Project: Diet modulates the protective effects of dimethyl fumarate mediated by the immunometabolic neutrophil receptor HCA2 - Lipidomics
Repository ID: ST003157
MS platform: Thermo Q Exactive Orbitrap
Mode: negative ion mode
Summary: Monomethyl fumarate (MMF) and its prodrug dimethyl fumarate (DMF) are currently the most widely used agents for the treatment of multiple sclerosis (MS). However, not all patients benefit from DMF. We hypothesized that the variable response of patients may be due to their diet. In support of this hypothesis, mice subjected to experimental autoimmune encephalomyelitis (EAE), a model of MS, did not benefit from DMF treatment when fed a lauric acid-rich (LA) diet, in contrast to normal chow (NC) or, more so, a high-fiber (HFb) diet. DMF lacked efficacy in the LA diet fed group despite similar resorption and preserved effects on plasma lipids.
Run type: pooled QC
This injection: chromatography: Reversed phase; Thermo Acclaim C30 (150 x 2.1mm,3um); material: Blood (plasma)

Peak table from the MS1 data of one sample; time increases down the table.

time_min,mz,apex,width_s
6.09,573.456,6.1e4,17
6.09,806.564,5.2e4,11
6.09,640.369,4.9e4,9
6.09,778.532,4.0e4,11
6.12,560.437,8.7e5,9
6.12,590.447,3.9e5,10
6.12,572.437,9.0e4,11
6.14,842.557,1.7e5,14
6.14,1018.450,5.0e4,16
6.14,691.458,4.7e4,16
6.17,780.547,5.1e5,8
6.17,686.478,1.5e5,14
6.17,693.521,1.4e5,12
6.17,633.499,9.2e4,10
6.17,848.536,8.2e4,10
6.17,882.475,5.2e4,12
6.17,950.462,4.9e4,14
6.20,746.500,6.1e5,14
6.20,841.503,1.1e5,12
6.20,814.487,6.9e4,12
6.20,1550.845,6.2e4,10
6.20,899.506,3.7e4,16
6.23,737.548,7.2e4,11
6.23,647.379,4.6e4,10
6.23,909.486,3.9e4,12
6.26,579.391,3.1e5,10
6.26,705.520,3.0e5,9
6.26,753.457,2.1e5,10
6.26,645.499,1.8e5,10
6.26,601.373,1.2e5,10
6.26,818.558,8.2e4,20
6.26,672.451,7.9e4,9
6.26,820.572,5.8e4,16
6.26,743.537,4.4e4,20
6.26,808.426,4.3e4,11
6.26,821.445,3.8e4,7
6.28,762.509,1.5e5,11
6.28,1339.706,9.4e4,9
6.28,1243.718,4.3e4,7
6.28,632.925,4.2e4,55
6.28,1004.189,4.1e4,7
6.28,876.414,3.8e4,11
6.32,586.452,1.1e5,18
6.32,551.409,5.0e4,27
6.32,901.548,4.2e4,17
6.32,1394.782,4.2e4,17
6.32,479.411,4.1e4,41
6.32,949.522,3.9e4,22
6.35,750.537,7.8e5,10
6.35,704.533,7.7e5,10
6.35,779.473,2.1e5,15
6.35,740.510,1.6e5,7
6.35,818.521,1.0e5,10
6.35,886.513,5.0e4,8
6.35,651.449,4.9e4,12
6.35,769.552,4.7e4,24
6.35,597.394,4.1e4,10
6.35,794.564,3.9e4,12
6.35,919.460,3.8e4,16
6.38,1534.849,2.7e5,11
6.38,607.423,2.2e5,10
6.38,911.462,8.1e4,11
6.38,1602.838,7.1e4,8
6.38,767.529,6.1e4,15
6.38,878.218,3.9e4,7
6.42,1356.765,4.6e5,11
6.42,1119.716,3.5e5,9
6.42,817.504,2.3e5,15
6.42,619.423,1.1e5,11
6.42,1424.752,9.2e4,11
6.42,637.434,6.7e4,9
6.42,623.452,6.4e4,18
6.42,1492.739,5.5e4,11
6.42,885.491,4.0e4,11
6.42,847.460,3.7e4,15
6.44,616.463,4.7e5,10
6.44,555.463,3.0e5,16
6.44,735.531,2.9e5,11
6.44,675.509,1.2e5,12
6.44,782.500,1.1e5,11
6.44,903.465,9.4e4,9
6.44,1133.695,7.2e4,9
6.48,829.489,3.6e5,10
6.48,925.523,1.9e5,15
6.48,738.509,1.6e5,12
6.48,876.482,9.2e4,10
6.48,796.515,8.5e4,15
6.48,503.410,8.4e4,45
6.48,1323.711,7.7e4,8
6.48,1269.732,6.3e4,10
6.48,803.519,5.7e4,12
6.48,897.477,5.3e4,8
6.50,854.499,3.3e5,10
6.50,642.440,2.7e5,10
6.50,1388.791,2.1e5,10
6.50,710.428,1.4e5,9
6.50,778.415,1.3e5,10
6.50,846.403,1.3e5,9
6.50,659.430,1.1e5,9
6.50,914.390,1.0e5,9
6.50,577.451,9.3e4,11
6.50,982.379,7.5e4,9
6.50,844.571,6.4e4,25
6.50,1050.365,6.1e4,9
6.50,947.506,5.6e4,8
6.50,731.536,5.6e4,10
6.50,944.469,5.3e4,10
6.50,1118.351,4.2e4,10
6.50,738.890,4.1e4,54
6.53,857.518,1.4e5,16
6.53,632.410,4.7e4,9
6.53,538.404,4.4e4,14
6.53,881.521,4.4e4,13
6.53,700.913,4.4e4,51
6.53,574.405,4.0e4,11
6.53,792.861,3.8e4,54
6.55,636.462,6.0e4,15
6.55,670.902,4.6e4,49
6.58,612.467,4.2e4,6
6.61,688.538,2.2e5,10
6.61,805.489,2.1e5,11
6.61,872.547,1.9e5,15
6.61,724.515,6.6e4,8
6.61,861.491,3.9e4,13
6.61,778.532,3.7e4,8
6.63,793.504,2.3e5,11
6.63,638.442,1.6e5,13
6.63,734.544,1.5e5,10
6.63,578.420,1.3e5,13
6.63,474.363,1.1e5,10
6.63,905.521,1.0e5,10
6.63,867.520,6.6e4,13
6.66,761.546,4.6e5,12
6.66,1470.811,1.4e5,10
6.66,701.525,1.3e5,12
6.66,829.534,8.8e4,10
6.66,656.886,8.6e4,64
6.66,846.530,6.4e4,17
6.66,897.521,5.2e4,10
6.66,965.510,4.8e4,10
6.69,686.466,9.3e4,9
6.69,550.425,9.2e4,14
6.69,884.535,8.4e4,36
6.69,520.378,7.5e4,10
6.69,822.442,4.0e4,22
6.69,754.453,3.9e4,9
6.72,1305.754,2.9e5,11
6.72,1259.747,1.3e5,11
6.72,1373.741,8.7e4,7
6.72,1444.796,7.9e4,13
6.72,610.446,7.2e4,14
6.72,602.914,5.7e4,67
6.72,548.409,4.1e4,11
6.75,922.562,2.2e5,15
6.75,529.427,1.3e5,21
6.75,901.546,1.1e5,13
6.75,1441.730,6.2e4,9
6.75,990.548,4.8e4,14
6.78,988.455,6.2e4,12
6.78,1321.694,5.9e4,9
6.78,665.428,4.8e4,7
6.81,830.499,5.9e5,11
6.81,852.480,1.3e5,11
6.81,920.469,8.7e4,11
6.81,687.469,7.8e4,16
6.81,796.524,6.8e4,9
6.81,1124.429,3.9e4,7
6.84,769.503,2.0e5,10
6.84,730.509,1.3e5,10
6.84,522.392,1.2e5,12
6.84,611.409,9.0e4,9
6.84,846.587,8.7e4,19
6.87,621.437,6.4e5,12
6.87,665.464,1.4e5,7
6.87,1331.421,8.9e4,8
6.87,1183.692,8.3e4,12
6.87,1035.511,8.2e4,7
6.87,780.546,6.2e4,7
6.87,579.441,5.7e4,16
6.87,712.494,5.5e4,13
6.87,1399.404,4.7e4,7
6.87,593.123,4.7e4,6
6.90,991.485,5.5e5,12
6.90,1059.472,4.2e5,12
6.90,1127.459,2.9e5,12
6.90,762.507,2.8e5,16
6.90,1195.446,2.1e5,12
6.90,1263.433,1.9e5,10
6.90,772.514,1.9e5,26
6.90,958.505,1.8e5,13
6.90,1532.832,1.4e5,12
6.90,736.523,1.3e5,22
6.90,981.456,1.2e5,10
6.90,777.493,1.1e5,10
6.90,790.567,1.1e5,17
6.90,815.630,1.1e5,7
6.90,1395.073,1.1e5,8
6.90,1005.499,1.0e5,10
6.90,1076.458,9.1e4,22
6.90,1073.486,9.0e4,10
